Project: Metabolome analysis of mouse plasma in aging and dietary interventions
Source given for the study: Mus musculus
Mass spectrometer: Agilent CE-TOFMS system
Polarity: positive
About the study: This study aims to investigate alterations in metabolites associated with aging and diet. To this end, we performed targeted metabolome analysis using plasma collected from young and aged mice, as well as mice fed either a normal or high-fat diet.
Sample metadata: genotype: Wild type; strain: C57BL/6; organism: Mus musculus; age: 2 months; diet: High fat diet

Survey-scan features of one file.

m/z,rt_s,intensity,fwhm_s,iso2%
67.181,1358,3.4e3,4,-
66.978,1359,3.3e3,7,-
66.324,1361,6.8e3,7,-
153.035,1361,6.6e3,9,-
66.691,1361,4.3e3,6,-
66.413,1361,6.0e3,6,-
67.299,1361,2.8e3,5,-
267.228,1361,2.2e3,9,-
116.996,1362,5.4e3,27,-
162.990,1362,4.6e3,26,-
164.984,1362,2.6e3,50,-
66.738,1363,4.0e3,5,-
64.980,1365,2.8e3,7,-
487.366,1365,3.1e3,9,-
83.149,1366,2.6e3,14,-
67.200,1367,3.2e3,9,-
67.370,1367,2.5e3,5,-
67.351,1367,2.5e3,5,-
101.009,1367,2.4e3,8,-
297.239,1368,3.1e3,34,-
267.234,1368,2.3e3,9,-
182.033,1369,3.3e3,35,-
162.995,1369,4.0e3,6,-
93.051,1369,3.3e3,29,-
66.945,1369,3.2e3,4,-
66.578,1371,4.7e3,5,-
97.211,1371,2.6e3,5,-
64.821,1371,2.4e3,5,-
153.035,1371,6.4e3,4,-
67.555,1371,2.2e3,5,-
68.021,1372,4.1e3,27,-
66.371,1373,6.3e3,7,-
65.986,1374,9.2e3,3,-
66.676,1374,4.5e3,5,-
66.917,1374,3.4e3,9,-
107.072,1375,3.7e3,27,-
68.076,1376,2.6e3,11,-
66.785,1377,4.1e3,5,-
66.540,1379,5.1e3,5,-
195.019,1379,2.4e3,12,-
